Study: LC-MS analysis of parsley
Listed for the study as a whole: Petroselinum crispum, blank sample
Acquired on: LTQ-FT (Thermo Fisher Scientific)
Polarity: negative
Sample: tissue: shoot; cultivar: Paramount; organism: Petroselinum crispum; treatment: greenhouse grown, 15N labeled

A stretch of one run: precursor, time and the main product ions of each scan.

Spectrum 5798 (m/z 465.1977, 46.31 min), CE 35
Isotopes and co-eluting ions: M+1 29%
'148.908' '5', '156.998' '17', '157.849' '2', '161.002' '46', '161.913' '6', '173.077' '6', '175.042' '24', '191.109' '3'
'192.061' '5', '233.231' '12', '271.176' '2', '285.349' '7', '289.239' '14', '292.971' '3', '294.009' '2', '295.292' '2'
'303.171' '24', '331.286' '36', '332.205' '54', '333.309' '100', '335.192' '31', '337.213' '4', '347.324' '13', '385.256' '4'
'403.372' '10', '405.184' '55', '429.415' '3', '447.279' '84'

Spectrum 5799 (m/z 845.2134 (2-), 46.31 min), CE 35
'336.879' '3', '346.400' '9', '429.081' '2', '478.349' '2', '486.512' '2', '487.748' '2', '508.462' '9', '522.444' '1'
'579.141' '3', '651.627' '2', '655.351' '2', '666.139' '3', '669.450' '16', '670.493' '26', '671.544' '2', '683.533' '2'
'684.286' '3', '744.599' '3', '759.926' '3', '766.527' '13', '770.295' '2', '784.291' '2', '785.452' '3', '786.305' '6'
'810.411' '5', '828.301' '100', '829.340' '12', '1127.114' '3'

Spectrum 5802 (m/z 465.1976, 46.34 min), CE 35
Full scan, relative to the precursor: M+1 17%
'137.019' '2', '157.063' '9', '159.048' '3', '161.064' '27', '174.990' '22', '191.018' '3', '233.053' '4', '257.116' '2'
'274.939' '3', '289.221' '13', '293.112' '10', '294.189' '5', '301.221' '2', '302.167' '5', '303.290' '27', '319.275' '3'
'331.217' '12', '332.247' '58', '333.225' '74', '335.126' '19', '337.180' '2', '347.247' '8', '403.127' '17', '405.230' '33'
'407.285' '2', '421.190' '2', '429.409' '3', '447.256' '100'

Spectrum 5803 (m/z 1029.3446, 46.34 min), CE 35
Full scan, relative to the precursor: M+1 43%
'465.403' '63', '485.251' '17', '809.692' '95', '939.218' '33', '984.882' '82', '985.530' '83', '1010.035' '51', '1011.143' '100'

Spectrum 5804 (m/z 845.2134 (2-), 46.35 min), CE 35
'327.226' '1', '399.254' '3', '442.501' '2', '447.111' '3', '489.598' '4', '506.303' '6', '507.341' '2', '508.500' '6'
'525.639' '4', '579.283' '1', '649.646' '2', '650.593' '2', '658.397' '8', '668.687' '3', '670.343' '35', '671.231' '2'
'680.457' '3', '684.310' '4', '709.885' '2', '724.479' '5', '728.126' '2', '766.569' '10', '784.415' '3', '785.385' '4'
'786.474' '16', '810.312' '5', '828.437' '100', '829.222' '4'

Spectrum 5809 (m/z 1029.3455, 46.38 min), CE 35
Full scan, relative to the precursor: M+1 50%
'465.379' '14', '699.176' '100', '857.719' '33', '865.384' '29', '985.226' '70', '987.372' '36'

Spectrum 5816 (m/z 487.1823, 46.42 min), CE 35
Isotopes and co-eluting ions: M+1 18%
'143.186' '4', '149.094' '11', '157.019' '21', '161.042' '3', '173.043' '17', '174.999' '36', '190.861' '8', '192.989' '20'
'233.198' '3', '234.987' '5', '277.035' '6', '307.348' '5', '310.790' '6', '325.254' '7', '335.164' '6', '336.995' '12'
'353.153' '4', '355.116' '14', '369.211' '18', '381.005' '3', '399.179' '46', '407.292' '4', '417.089' '3', '427.142' '64'
'428.520' '3', '443.287' '17', '451.266' '17', '469.142' '100'

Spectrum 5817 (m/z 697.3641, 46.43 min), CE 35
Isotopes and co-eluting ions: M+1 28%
'329.375' '12', '355.333' '2', '357.397' '9', '358.755' '16', '359.380' '41', '377.373' '3', '391.453' '4', '461.242' '2'
'471.551' '2', '491.502' '6', '502.324' '2', '503.336' '7', '520.796' '23', '521.439' '87', '539.339' '18', '561.596' '4'
'579.511' '5', '616.509' '5', '617.484' '5', '634.363' '4', '636.629' '7', '637.493' '19', '660.342' '3', '661.339' '13'
'666.514' '15', '667.495' '20', '678.456' '59', '679.401' '100'

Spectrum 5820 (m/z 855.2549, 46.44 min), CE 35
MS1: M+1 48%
'284.962' '4', '382.286' '10', '382.973' '7', '439.080' '10', '457.460' '10', '517.281' '10', '545.032' '6', '675.377' '33'
'679.122' '45', '693.309' '100', '726.529' '4', '728.339' '5', '735.196' '17', '737.303' '12', '757.100' '6', '765.421' '8'
'767.145' '14', '775.441' '7', '779.250' '5', '793.143' '4', '795.508' '30', '809.942' '4', '811.096' '40', '813.633' '7'
'818.743' '5', '823.318' '6', '836.716' '28', '837.424' '21'

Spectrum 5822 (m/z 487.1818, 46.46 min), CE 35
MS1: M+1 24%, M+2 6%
'149.104' '5', '152.025' '6', '156.981' '15', '161.110' '6', '173.123' '18', '174.976' '50', '191.061' '3', '193.052' '23'
'201.062' '3', '215.197' '6', '232.902' '3', '235.089' '16', '257.001' '4', '275.068' '7', '283.173' '4', '325.131' '18'
'337.138' '24', '355.129' '5', '369.376' '12', '399.180' '48', '407.285' '5', '413.102' '4', '416.861' '7', '425.252' '12'
'427.273' '68', '443.279' '9', '445.309' '6', '469.186' '100'

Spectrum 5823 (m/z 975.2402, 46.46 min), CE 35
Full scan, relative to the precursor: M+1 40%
'379.443' '1', '469.267' '5', '505.500' '3', '635.464' '2', '637.583' '11', '663.592' '1', '667.498' '12', '677.210' '1'
'689.838' '1', '769.489' '3', '781.634' '4', '785.557' '1', '797.195' '2', '797.917' '3', '799.446' '61', '825.545' '2'
'838.391' '2', '843.465' '2', '895.408' '3', '912.359' '1', '913.239' '6', '927.593' '1', '931.539' '2', '938.866' '5'
'939.609' '3', '945.367' '8', '956.317' '9', '957.462' '100'

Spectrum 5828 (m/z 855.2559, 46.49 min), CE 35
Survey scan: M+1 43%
'257.206' '14', '406.876' '15', '416.489' '11', '484.040' '11', '499.817' '9', '517.541' '12', '544.169' '12', '563.707' '12'
'632.002' '11', '648.080' '14', '676.392' '26', '679.656' '20', '680.463' '35', '693.310' '28', '694.377' '100', '733.212' '16'
'736.331' '13', '740.119' '12', '750.391' '11', '752.138' '17', '795.556' '43', '796.476' '99', '811.536' '9', '812.344' '11'
'818.037' '19', '824.388' '20', '837.453' '27', '838.258' '29'

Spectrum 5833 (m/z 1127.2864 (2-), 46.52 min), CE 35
'563.220' '100', '587.516' '1', '617.271' '2', '623.388' '1', '630.989' '3', '815.217' '1', '853.632' '1', '857.295' '3'
'869.136' '1', '921.356' '2', '950.183' '3', '973.581' '1', '997.309' '3', '1037.369' '4', '1048.136' '2', '1083.209' '4'
'1109.189' '3', '1109.905' '1'

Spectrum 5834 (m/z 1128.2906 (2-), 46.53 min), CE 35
'532.386' '5', '563.238' '100', '564.307' '40', '578.444' '8', '618.159' '5', '622.685' '5', '629.397' '8', '665.474' '4'
'768.948' '14', '834.391' '8', '858.285' '3', '951.559' '2', '952.917' '15', '964.046' '3', '984.369' '7', '996.328' '4'
'1021.269' '5', '1038.396' '6', '1109.656' '2', '1110.574' '5'

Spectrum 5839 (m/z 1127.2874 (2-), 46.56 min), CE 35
'390.188' '4', '537.060' '7', '563.274' '100', '585.174' '10', '699.089' '5', '770.266' '3', '771.417' '6', '853.363' '12'
'857.527' '5', '901.382' '3', '913.855' '4', '933.544' '7', '949.226' '16', '951.526' '12', '1039.482' '7', '1065.629' '5'
'1079.272' '4', '1083.098' '17', '1108.866' '6', '1491.450' '4'

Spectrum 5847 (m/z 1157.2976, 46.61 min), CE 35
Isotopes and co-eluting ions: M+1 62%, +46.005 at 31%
'431.208' '10', '442.898' '14', '525.786' '5', '563.213' '100', '574.839' '8', '593.135' '69', '728.341' '38', '776.182' '4'
'876.868' '6', '913.354' '8', '1120.733' '3', '1121.755' '4', '1139.064' '10'

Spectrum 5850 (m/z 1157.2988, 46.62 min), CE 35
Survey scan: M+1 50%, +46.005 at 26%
'401.072' '8', '479.018' '10', '525.307' '4', '563.135' '100', '593.357' '72', '601.357' '6', '611.425' '5', '621.394' '7'
'627.542' '5', '711.322' '8', '714.074' '5', '773.352' '7', '812.103' '10', '863.107' '9', '932.418' '4', '973.965' '5'
'981.293' '9', '990.094' '4', '1095.460' '7', '1112.943' '9', '1125.399' '15', '1135.205' '8', '1138.258' '7'

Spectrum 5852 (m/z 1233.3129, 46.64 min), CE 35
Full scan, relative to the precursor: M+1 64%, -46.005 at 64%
'467.401' '15', '638.189' '100', '669.446' '26', '895.231' '14', '921.038' '12', '933.219' '29', '935.511' '24', '939.624' '36'
'1081.350' '17', '1173.323' '24'

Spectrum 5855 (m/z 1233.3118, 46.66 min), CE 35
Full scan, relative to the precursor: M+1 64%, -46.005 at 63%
'563.442' '20', '738.245' '35', '771.504' '60', '775.008' '52', '831.332' '37', '932.195' '100', '941.152' '73', '1057.734' '81'
'1070.950' '98', '1131.595' '23', '1145.424' '90', '1171.686' '29', '1200.967' '39', '1213.081' '50', '1215.643' '68'

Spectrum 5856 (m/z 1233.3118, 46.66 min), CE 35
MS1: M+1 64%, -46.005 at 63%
'557.206' '72', '780.038' '72', '862.338' '100', '922.295' '58', '1127.836' '30', '1172.374' '51', '1174.353' '30', '1189.574' '62'

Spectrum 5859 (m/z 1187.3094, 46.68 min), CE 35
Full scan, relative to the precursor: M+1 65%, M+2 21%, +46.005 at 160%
'463.350' '4', '564.302' '2', '593.162' '100', '641.073' '4', '852.354' '3', '875.206' '4', '917.177' '6', '982.091' '3'
'988.328' '6', '1010.312' '5', '1011.488' '5', '1025.290' '5', '1090.455' '1', '1137.417' '3', '1143.325' '5', '1146.885' '5'
'1168.020' '4'

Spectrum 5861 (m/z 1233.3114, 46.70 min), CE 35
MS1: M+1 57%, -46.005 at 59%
'470.181' '37', '912.184' '100', '987.759' '52', '1192.357' '42', '1197.851' '44'

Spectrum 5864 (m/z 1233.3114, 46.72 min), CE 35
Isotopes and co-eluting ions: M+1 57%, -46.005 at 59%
'733.761' '91', '1082.395' '50', '1087.350' '24', '1156.529' '37', '1177.298' '100', '1185.464' '29'

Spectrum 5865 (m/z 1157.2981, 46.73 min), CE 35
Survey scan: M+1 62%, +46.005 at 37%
'563.187' '59', '564.222' '100', '578.567' '26', '586.359' '29', '593.189' '49', '594.109' '24', '605.513' '36', '614.172' '38'
'622.203' '65', '684.261' '13', '720.976' '17', '822.050' '58', '864.291' '18', '1005.720' '25', '1021.068' '26', '1038.263' '9'
'1114.487' '49', '1122.431' '11', '1139.807' '54', '1140.454' '10'

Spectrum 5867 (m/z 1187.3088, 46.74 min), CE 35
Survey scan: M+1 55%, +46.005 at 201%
'463.814' '29', '545.131' '27', '545.965' '14', '564.653' '22', '566.496' '17', '593.450' '52', '594.441' '100', '646.000' '28'
'742.130' '13', '888.634' '21', '917.601' '24', '968.112' '19', '1068.250' '58', '1144.396' '39', '1156.544' '24', '1158.322' '22'
'1169.442' '23', '1170.327' '93'

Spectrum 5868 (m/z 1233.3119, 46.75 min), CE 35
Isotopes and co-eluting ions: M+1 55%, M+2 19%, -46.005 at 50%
'856.151' '100', '1115.783' '51', '1194.726' '76'

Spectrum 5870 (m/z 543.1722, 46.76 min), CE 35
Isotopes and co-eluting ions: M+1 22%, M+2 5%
'175.134' '1', '327.083' '1', '337.092' '2', '359.219' '4', '361.120' '1', '377.243' '2', '385.172' '3', '403.220' '29'
'421.266' '100', '467.176' '2', '481.153' '1', '483.233' '2', '497.242' '1', '499.158' '2', '510.496' '1', '511.286' '4'
'525.272' '4'

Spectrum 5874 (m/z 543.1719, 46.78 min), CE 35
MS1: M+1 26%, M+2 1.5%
'156.963' '1', '174.975' '2', '277.155' '1', '327.062' '1', '337.077' '1', '343.244' '1', '359.259' '4', '361.327' '1'
'377.176' '3', '385.187' '5', '403.129' '31', '421.159' '100', '467.200' '2', '481.261' '2', '483.203' '3', '497.041' '2'
'499.217' '2', '511.191' '6', '525.287' '5'

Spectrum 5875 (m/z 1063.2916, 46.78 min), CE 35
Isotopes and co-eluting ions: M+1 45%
'543.324' '5', '709.387' '8', '775.188' '7', '811.305' '35', '865.668' '19', '885.681' '42', '886.591' '8', '887.640' '43'
'889.122' '8', '901.286' '19', '912.132' '9', '983.641' '10', '1002.882' '7', '1016.938' '10', '1019.466' '19', '1045.051' '100'
'1045.680' '7'

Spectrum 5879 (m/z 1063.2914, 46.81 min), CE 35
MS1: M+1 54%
'469.088' '12', '477.082' '22', '518.078' '32', '564.946' '8', '579.682' '20', '592.229' '12', '605.517' '18', '615.246' '49'
'625.285' '12', '631.625' '11', '781.608' '17', '873.037' '69', '885.739' '20', '886.739' '14', '887.508' '78', '933.415' '15'
'967.631' '22', '1002.652' '25', '1019.266' '28', '1027.081' '8', '1045.325' '100'

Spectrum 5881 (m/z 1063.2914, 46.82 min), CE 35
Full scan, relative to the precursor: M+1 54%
'393.242' '13', '416.667' '18', '491.488' '33', '524.178' '47', '564.381' '15', '601.547' '60', '648.193' '28', '741.898' '39'
'835.574' '22', '868.715' '67', '888.609' '100', '900.576' '66', '902.213' '31', '1002.579' '16', '1019.325' '37', '1020.551' '21'
'1046.318' '87'

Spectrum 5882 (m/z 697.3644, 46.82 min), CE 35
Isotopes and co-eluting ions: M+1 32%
'337.322' '2', '341.281' '3', '349.186' '2', '358.749' '4', '359.385' '16', '469.266' '5', '491.433' '3', '503.372' '4'
'519.382' '6', '520.597' '7', '521.374' '44', '539.093' '13', '561.424' '2', '593.256' '3', '609.482' '2', '617.475' '7'
'635.358' '2', '636.655' '4', '637.457' '19', '651.192' '3', '652.583' '3', '653.366' '12', '661.475' '7', '665.311' '8'
'666.319' '2', '667.365' '21', '678.341' '15', '679.400' '100'

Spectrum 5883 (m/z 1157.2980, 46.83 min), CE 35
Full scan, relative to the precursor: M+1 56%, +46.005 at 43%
'474.055' '27', '562.763' '82', '564.231' '100', '571.051' '8', '593.258' '61', '594.284' '7', '978.476' '17', '982.688' '24'
'995.578' '5', '996.344' '8', '1022.429' '16', '1056.643' '14', '1106.211' '27', '1108.248' '25', '1112.351' '36', '1140.164' '44'

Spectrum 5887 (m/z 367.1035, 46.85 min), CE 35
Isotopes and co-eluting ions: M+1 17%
'116.975' '3', '119.043' '73', '160.991' '2', '162.955' '100', '196.987' '2', '202.874' '2', '215.199' '1', '217.031' '3'
'235.200' '3', '243.085' '1', '307.112' '10', '307.770' '1', '309.149' '1', '311.123' '1', '322.676' '2', '325.186' '8'
'339.248' '3', '348.790' '5', '352.292' '1'

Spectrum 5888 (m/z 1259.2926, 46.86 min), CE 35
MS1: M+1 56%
'683.158' '47', '789.496' '56', '921.689' '96', '1073.172' '47', '1168.856' '69', '1241.300' '100'

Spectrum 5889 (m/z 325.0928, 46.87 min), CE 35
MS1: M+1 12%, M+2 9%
'98.912' '1', '100.979' '7', '113.040' '9', '117.147' '1', '118.946' '57', '128.959' '2', '143.056' '5', '158.974' '7'
'161.014' '52', '163.082' '100', '177.035' '1', '180.210' '1', '183.019' '2', '245.117' '2', '280.878' '1', '297.146' '2'
'307.192' '2', '309.243' '5', '310.058' '6'

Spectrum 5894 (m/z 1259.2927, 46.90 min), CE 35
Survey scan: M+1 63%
'984.558' '25', '1162.684' '63', '1240.249' '100', '1241.382' '35'

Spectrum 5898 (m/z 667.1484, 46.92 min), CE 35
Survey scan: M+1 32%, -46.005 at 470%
'300.998' '4', '461.297' '5', '473.354' '8', '487.488' '4', '489.409' '16', '490.347' '68', '491.393' '100', '504.608' '4'
'505.453' '10', '508.337' '5', '509.151' '3', '522.426' '5', '531.449' '3', '535.337' '5', '555.052' '3', '559.213' '3'
'562.685' '3', '567.229' '4', '604.344' '11', '605.501' '5', '607.332' '10', '622.557' '10', '623.210' '11', '625.233' '6'
'637.037' '3', '648.252' '26', '649.409' '48', '652.348' '3'

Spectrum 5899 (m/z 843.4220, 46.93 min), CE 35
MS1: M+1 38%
'313.263' '2', '343.354' '7', '487.250' '2', '505.359' '26', '619.608' '1', '647.404' '2', '649.470' '3', '663.547' '3'
'664.689' '5', '665.453' '34', '667.352' '35', '681.480' '4', '707.447' '1', '725.437' '1', '763.521' '6', '781.473' '9'
'783.492' '4', '799.110' '2', '807.378' '6', '812.960' '4', '813.585' '7', '824.490' '11', '825.381' '100', '826.310' '3'

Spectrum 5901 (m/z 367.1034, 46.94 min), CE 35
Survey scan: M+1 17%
'118.975' '74', '145.037' '3', '163.018' '100', '202.902' '5', '221.151' '1', '235.056' '3', '245.209' '2', '261.255' '2'
'267.045' '4', '277.302' '6', '284.141' '3', '307.132' '10', '323.288' '15', '325.078' '7', '339.418' '3', '348.137' '2'
'349.227' '13', '352.324' '1'

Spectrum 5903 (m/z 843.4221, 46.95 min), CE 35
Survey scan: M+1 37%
'343.342' '5', '487.393' '3', '505.287' '17', '545.445' '1', '649.413' '3', '663.252' '1', '664.735' '5', '665.468' '30'
'667.453' '40', '681.428' '3', '725.706' '1', '737.305' '1', '763.594' '3', '781.209' '5', '783.431' '5', '795.206' '2'
'799.273' '1', '806.268' '1', '807.469' '6', '813.458' '8', '825.340' '100', '826.383' '3'

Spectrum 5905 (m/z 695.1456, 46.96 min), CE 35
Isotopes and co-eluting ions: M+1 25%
'309.141' '1', '337.226' '7', '357.371' '12', '373.321' '2', '453.353' '5', '483.227' '1', '491.561' '1', '501.471' '3'
'517.380' '2', '519.395' '36', '525.607' '1', '526.283' '1', '575.268' '4', '579.348' '3', '615.493' '3', '633.550' '3'
'634.551' '3', '635.406' '9', '646.392' '2', '647.446' '2', '648.102' '2', '651.169' '100', '659.246' '4', '662.161' '2'
'663.250' '9', '665.355' '13', '676.409' '5', '677.401' '58'

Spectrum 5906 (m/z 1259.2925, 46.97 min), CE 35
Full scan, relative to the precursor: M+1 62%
'484.490' '48', '596.273' '40', '829.268' '19', '856.344' '72', '860.071' '37', '886.112' '45', '966.693' '13', '1063.275' '43'
'1216.775' '27', '1242.710' '100'

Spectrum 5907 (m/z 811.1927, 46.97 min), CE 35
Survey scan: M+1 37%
'635.522' '1', '767.171' '100'

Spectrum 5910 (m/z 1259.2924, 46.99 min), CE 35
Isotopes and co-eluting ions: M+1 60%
'411.504' '45', '543.260' '88', '760.332' '77', '1216.364' '100'

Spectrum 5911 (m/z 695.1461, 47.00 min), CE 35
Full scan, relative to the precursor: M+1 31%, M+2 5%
'336.142' '4', '337.285' '6', '339.269' '4', '355.168' '2', '357.378' '17', '453.238' '4', '471.451' '3', '501.477' '5'
'518.716' '3', '519.465' '55', '575.237' '5', '576.965' '3', '577.680' '3', '579.837' '3', '589.362' '3', '615.357' '4'
'634.459' '3', '635.382' '10', '641.342' '3', '645.302' '3', '649.285' '3', '651.303' '60', '658.957' '2', '659.623' '3'
'662.230' '4', '663.291' '6', '665.287' '25', '677.211' '100'

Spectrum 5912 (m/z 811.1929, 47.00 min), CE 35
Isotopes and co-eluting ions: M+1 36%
'635.442' '2', '767.164' '100'

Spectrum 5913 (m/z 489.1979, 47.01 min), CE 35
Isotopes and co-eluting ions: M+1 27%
'156.921' '9', '173.119' '13', '175.000' '29', '191.173' '4', '193.010' '6', '195.095' '5', '215.089' '6', '255.121' '3'
'278.113' '2', '284.146' '15', '285.078' '34', '307.186' '3', '309.204' '5', '327.148' '8', '337.158' '9', '341.067' '3'
'369.027' '2', '371.242' '13', '381.137' '3', '409.349' '4', '427.151' '5', '428.525' '5', '429.230' '86', '443.236' '28'
'453.208' '13', '460.998' '4', '470.115' '6', '471.279' '100'

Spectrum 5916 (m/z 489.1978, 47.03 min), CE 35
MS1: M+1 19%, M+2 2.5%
'143.063' '3', '156.969' '12', '161.144' '3', '173.078' '16', '174.968' '29', '193.071' '17', '214.847' '10', '235.132' '6'
'273.124' '5', '277.070' '4', '284.094' '27', '285.120' '36', '309.311' '5', '315.111' '4', '327.067' '11', '337.102' '4'
'367.119' '5', '371.234' '14', '387.143' '4', '409.474' '5', '427.275' '27', '429.100' '95', '443.235' '66', '445.301' '5'
'453.235' '16', '470.686' '19', '471.355' '100', '474.121' '4'

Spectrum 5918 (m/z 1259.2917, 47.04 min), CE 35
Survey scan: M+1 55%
'553.566' '47', '557.056' '51', '621.150' '28', '639.201' '53', '769.987' '100', '1063.201' '82', '1099.350' '68', '1130.612' '59'
'1199.557' '27', '1242.610' '48', '1243.449' '25'

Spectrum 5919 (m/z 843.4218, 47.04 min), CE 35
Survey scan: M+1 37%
'344.412' '3', '487.459' '2', '488.442' '2', '505.500' '9', '506.485' '8', '619.268' '1', '649.221' '2', '650.564' '3'
'664.486' '1', '665.460' '7', '666.470' '12', '667.298' '12', '668.334' '31', '681.976' '2', '708.383' '2', '738.376' '2'
'764.440' '4', '781.301' '1', '782.440' '6', '783.719' '2', '784.339' '3', '796.240' '1', '800.292' '1', '807.378' '2'
'808.394' '4', '814.244' '4', '825.532' '23', '826.431' '100'
